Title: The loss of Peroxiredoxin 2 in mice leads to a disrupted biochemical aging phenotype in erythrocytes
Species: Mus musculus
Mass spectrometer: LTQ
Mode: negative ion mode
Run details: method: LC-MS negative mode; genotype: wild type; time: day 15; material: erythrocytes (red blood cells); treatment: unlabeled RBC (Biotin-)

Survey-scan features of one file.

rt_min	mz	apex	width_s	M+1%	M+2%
5.12	338.7	1.4e5	2	-	-
5.13	353.3	1.5e4	2	27	-
5.13	149.1	3.8e4	2	-	-
5.13	194.2	2.5e4	2	17	-
5.13	310.1	2.0e4	5	-	-
5.14	249.2	1.6e5	2	19	-
5.14	310.9	1.3e5	2	19	-
5.14	310.3	3.2e4	3	-	-
5.15	742.1	4.3e4	2	31	15
5.15	389.7	1.4e4	1	-	-
5.16	362.8	1.6e4	3	-	-
5.17	317.2	1.7e5	2	-	-
5.17	266.4	1.5e4	2	-	-
5.18	367.3	5.1e4	3	25	-
5.18	726.3	2.5e4	3	32	15
5.18	378.6	1.8e4	2	27	26
5.18	290.2	1.7e4	2	-	-
5.20	463.8	2.5e4	3	27	10
5.20	402.1	2.2e4	2	-	-
5.20	241.2	1.8e4	2	-	-
5.21	222.3	2.8e4	2	27	-
5.21	381.3	2.1e5	2	26	4
5.22	199.2	3.3e5	2	15	2
5.22	367.3	1.8e4	2	38	-
5.23	330.6	2.4e4	5	-	-
5.23	646.1	1.4e5	1	50	11
5.23	632.1	3.4e4	1	-	-
5.23	645.5	1.9e4	2	-	-
5.25	456.6	5.2e5	2	18	3
5.25	412.8	9.6e4	2	-	-
5.25	455.4	3.5e4	2	-	-
5.25	474.5	1.7e4	2	-	-
5.26	395.3	3.0e4	3	31	-
5.26	327.1	2.1e4	2	-	-
5.26	444.3	1.6e4	4	-	-
5.26	454.4	1.4e4	2	-	-
5.26	297.3	6.5e4	3	28	-
5.26	265.2	4.5e4	2	19	-
5.26	397.3	2.3e4	4	37	-
5.26	358.7	2.2e4	3	-	-
